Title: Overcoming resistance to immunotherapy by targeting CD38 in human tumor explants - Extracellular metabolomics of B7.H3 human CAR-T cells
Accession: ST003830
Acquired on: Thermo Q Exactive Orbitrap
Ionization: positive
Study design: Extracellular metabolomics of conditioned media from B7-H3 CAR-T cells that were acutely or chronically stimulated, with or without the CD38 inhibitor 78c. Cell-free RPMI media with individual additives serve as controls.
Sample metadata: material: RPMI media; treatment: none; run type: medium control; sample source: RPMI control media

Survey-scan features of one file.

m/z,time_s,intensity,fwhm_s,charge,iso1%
157.061,604,8.3e5,10,-,-
327.076,604,3.9e5,8,-,-
139.055,605,3.5e6,9,-,-
275.087,605,9.9e5,15,-,-
260.074,605,7.8e5,14,-,-
329.062,605,5.7e5,17,-,-
92.047,605,4.2e5,8,-,-
197.041,605,3.9e5,10,-,-
294.985,605,3.6e5,9,-,-
166.062,607,8.5e5,23,-,-
252.134,607,5.3e5,16,-,-
191.139,607,3.4e5,12,-,-
172.133,608,2.3e6,139,-,-
130.159,608,2.1e6,139,-,-
321.093,608,1.7e6,14,1,14
300.645,608,1.5e6,101,-,-
172.097,608,4.4e5,36,-,-
218.103,608,4.4e5,18,-,-
287.159,608,4.0e5,12,-,-
370.004,608,3.3e5,17,-,-
335.156,610,1.3e6,15,-,-
287.110,610,7.8e5,12,-,-
912.866,610,3.9e5,7,-,-
187.144,610,3.7e5,68,-,-
901.734,610,3.3e5,8,-,-
123.040,611,2.6e6,54,1,6
164.067,611,1.3e6,75,-,-
273.119,611,1.2e6,17,-,-
128.107,611,4.7e5,100,-,-
146.980,611,4.6e5,39,-,-
855.685,611,4.2e5,9,-,-
278.148,611,3.6e5,12,-,-
141.051,611,3.6e5,53,-,-
289.140,612,4.8e5,28,-,-
164.056,612,4.3e5,28,-,-
232.129,612,4.2e5,13,-,-
121.069,612,4.2e5,27,-,-
155.107,612,3.9e5,77,-,-
250.092,613,1.6e6,17,-,-
273.131,613,5.8e5,13,-,-
